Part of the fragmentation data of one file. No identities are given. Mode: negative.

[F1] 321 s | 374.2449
top [>60%]: 374.2452

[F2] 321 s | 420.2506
top [>60%]: 374.2452
mid [5-25%]: 420.2467

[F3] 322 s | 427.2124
top [>60%]: 427.2123

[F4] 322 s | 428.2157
top [>60%]: 427.2123
high [25-60%]: 428.2157

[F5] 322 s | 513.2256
top [>60%]: 513.2247

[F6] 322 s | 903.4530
top [>60%]: 425.1971
high [25-60%]: 381.2075
mid [5-25%]: 477.2500

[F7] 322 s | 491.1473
top [>60%]: 425.1969
high [25-60%]: 426.2002 / 470.3233
mid [5-25%]: 374.2447 / 420.2505 / 427.2136 / 429.2282 / 461.1737 / 471.2021 / 471.3264 / 473.2182
low [<5%]: 329.1757 / 410.2215 / 472.2054

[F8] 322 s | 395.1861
top [>60%]: 395.1861

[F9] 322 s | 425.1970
top [>60%]: 425.1974
mid [5-25%]: 397.2022

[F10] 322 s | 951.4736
top [>60%]: 397.2023 / 429.2288

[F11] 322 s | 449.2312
top [>60%]: 449.2309

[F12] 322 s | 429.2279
top [>60%]: 397.2022 / 429.2252
mid [5-25%]: 311.2021 / 353.2121 / 355.1918

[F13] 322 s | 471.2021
top [>60%]: 425.1975
mid [5-25%]: 471.2027

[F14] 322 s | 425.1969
top [>60%]: 425.1971
mid [5-25%]: 397.2019

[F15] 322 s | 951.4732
top [>60%]: 397.2006

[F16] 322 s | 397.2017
top [>60%]: 397.2017

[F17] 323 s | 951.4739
top [>60%]: 397.2025 / 429.2287

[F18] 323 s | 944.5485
top [>60%]: 944.5481

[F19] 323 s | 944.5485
top [>60%]: 470.3239
high [25-60%]: 471.3271 / 472.3298
mid [5-25%]: 130.0874 / 397.2019 / 429.2276 / 473.3315

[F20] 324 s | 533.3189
top [>60%]: 470.3239
mid [5-25%]: 61.9882 / 130.0874

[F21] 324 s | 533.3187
top [>60%]: 470.3233
high [25-60%]: 61.9880 / 130.0874
mid [5-25%]: 185.1659

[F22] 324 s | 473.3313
top [>60%]: 473.3323
high [25-60%]: 130.0875
mid [5-25%]: 72.0452 / 87.0087 / 131.0910 / 132.0924 / 159.1138 / 185.1660 / 186.1697 / 243.1909 / 427.2098 / 431.2075

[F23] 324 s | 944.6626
top [>60%]: 470.3237 / 471.3269 / 472.3295
high [25-60%]: 473.3333

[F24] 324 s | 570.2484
top [>60%]: 570.2483
mid [5-25%]: 568.2535

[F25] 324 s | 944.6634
top [>60%]: 470.3242 / 471.3282
high [25-60%]: 472.3286

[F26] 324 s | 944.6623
top [>60%]: 470.3232
high [25-60%]: 471.3259
mid [5-25%]: 425.1966 / 501.1761 / 506.2993 / 941.6539 / 942.6570
low [<5%]: 472.3286

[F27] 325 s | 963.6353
top [>60%]: 470.3232
high [25-60%]: 471.3260
mid [5-25%]: 506.2995 / 941.6537 / 942.6566
low [<5%]: 472.3286

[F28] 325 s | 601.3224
top [>60%]: 601.3226

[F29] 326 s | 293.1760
top [>60%]: 293.1760

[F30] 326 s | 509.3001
top [>60%]: 471.3272

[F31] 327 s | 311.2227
top [>60%]: 311.2227

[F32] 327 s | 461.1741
top [>60%]: 425.1978 / 461.1737

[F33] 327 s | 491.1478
top [>60%]: 491.1489
high [25-60%]: 449.2181

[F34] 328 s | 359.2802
top [>60%]: 359.2803

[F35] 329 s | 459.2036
top [>60%]: 459.2036

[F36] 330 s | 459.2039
top [>60%]: 355.1911 / 459.1997

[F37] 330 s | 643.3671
top [>60%]: 61.9881
high [25-60%]: 643.3697
low [<5%]: 580.3725

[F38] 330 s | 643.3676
top [>60%]: 61.9881
high [25-60%]: 643.3681
mid [5-25%]: 580.3715

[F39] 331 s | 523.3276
top [>60%]: 523.3317
high [25-60%]: 477.2517 / 477.3263

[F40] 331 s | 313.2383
top [>60%]: 313.2383

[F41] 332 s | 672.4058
top [>60%]: 140.0051
high [25-60%]: 156.0000 / 585.3370
mid [5-25%]: 255.2331 / 613.3310

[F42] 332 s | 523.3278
top [>60%]: 523.3286
high [25-60%]: 477.2496 / 477.3245

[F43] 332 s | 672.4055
top [>60%]: 670.4031 / 672.4053

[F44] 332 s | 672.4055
top [>60%]: 140.0050
high [25-60%]: 156.0000
mid [5-25%]: 78.9589

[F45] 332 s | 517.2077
top [>60%]: 471.2047 / 517.2086

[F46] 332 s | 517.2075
top [>60%]: 471.2040

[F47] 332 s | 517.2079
top [>60%]: 517.2079

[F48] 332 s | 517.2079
top [>60%]: 471.2048 / 517.2086

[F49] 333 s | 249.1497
top [>60%]: 249.1498
mid [5-25%]: 205.1597

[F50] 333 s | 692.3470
top [>60%]: 656.3710 / 692.3465
mid [5-25%]: 361.1557 / 531.3227 / 638.4141

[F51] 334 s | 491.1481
top [>60%]: 491.1483
high [25-60%]: 431.2077

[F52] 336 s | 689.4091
top [>60%]: 61.9881
high [25-60%]: 689.4100

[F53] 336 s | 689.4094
top [>60%]: 61.9882
high [25-60%]: 689.4101

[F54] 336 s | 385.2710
top [>60%]: 385.2710

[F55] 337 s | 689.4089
top [>60%]: 61.9880

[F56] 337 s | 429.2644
top [>60%]: 429.2661
mid [5-25%]: 208.0741

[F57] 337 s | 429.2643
top [>60%]: 429.2643

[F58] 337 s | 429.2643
top [>60%]: 429.2663

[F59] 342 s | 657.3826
top [>60%]: 61.9880
high [25-60%]: 657.3832
low [<5%]: 594.3881

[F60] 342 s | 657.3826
top [>60%]: 61.9881
high [25-60%]: 657.3827
mid [5-25%]: 594.3879

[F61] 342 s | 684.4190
top [>60%]: 594.3875 / 640.3930
high [25-60%]: 595.3903 / 641.3958
mid [5-25%]: 596.3931 / 630.3644 / 642.3984
low [<5%]: 501.1766 / 631.3676 / 632.3618

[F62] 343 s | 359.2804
top [>60%]: 359.2804

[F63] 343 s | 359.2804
top [>60%]: 359.2808

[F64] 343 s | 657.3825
top [>60%]: 61.9880

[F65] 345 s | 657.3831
top [>60%]: 61.9881
high [25-60%]: 657.3843

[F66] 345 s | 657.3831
top [>60%]: 61.9881
high [25-60%]: 657.3840
low [<5%]: 594.3879

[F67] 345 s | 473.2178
top [>60%]: 473.2214
high [25-60%]: 87.0087
mid [5-25%]: 59.0135 / 431.2079

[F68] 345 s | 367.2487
top [>60%]: 367.2487

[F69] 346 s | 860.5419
top [>60%]: 96.9601 / 265.1479

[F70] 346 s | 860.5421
top [>60%]: 265.1478
mid [5-25%]: 96.9601 / 860.5433

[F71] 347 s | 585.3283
top [>60%]: 585.3283
mid [5-25%]: 427.2129

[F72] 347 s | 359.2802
top [>60%]: 359.2802

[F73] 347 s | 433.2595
top [>60%]: 433.2595

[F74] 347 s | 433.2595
top [>60%]: 152.9960 / 373.2387
high [25-60%]: 78.9591 / 153.0559 / 359.2233 / 401.2340

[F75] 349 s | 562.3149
top [>60%]: 562.3149

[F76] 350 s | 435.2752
top [>60%]: 435.2752

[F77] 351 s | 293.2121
top [>60%]: 293.2122

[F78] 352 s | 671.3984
top [>60%]: 61.9881
mid [5-25%]: 671.3999

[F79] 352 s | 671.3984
top [>60%]: 61.9880
high [25-60%]: 671.3990

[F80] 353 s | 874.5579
top [>60%]: 874.5582

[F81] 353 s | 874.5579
top [>60%]: 265.1480
mid [5-25%]: 96.9601 / 874.5593

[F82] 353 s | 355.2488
top [>60%]: 355.2487

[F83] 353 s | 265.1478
top [>60%]: 265.1482
high [25-60%]: 96.9601

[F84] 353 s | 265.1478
top [>60%]: 265.1481
high [25-60%]: 96.9601

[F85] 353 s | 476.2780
top [>60%]: 279.2332 / 476.2786

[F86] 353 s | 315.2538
top [>60%]: 315.2542
mid [5-25%]: 141.1284

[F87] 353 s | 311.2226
top [>60%]: 311.2226

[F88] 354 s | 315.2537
top [>60%]: 315.2538

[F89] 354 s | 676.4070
top [>60%]: 676.4068

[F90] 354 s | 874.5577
top [>60%]: 96.9601 / 265.1481

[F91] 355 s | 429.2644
top [>60%]: 429.2644
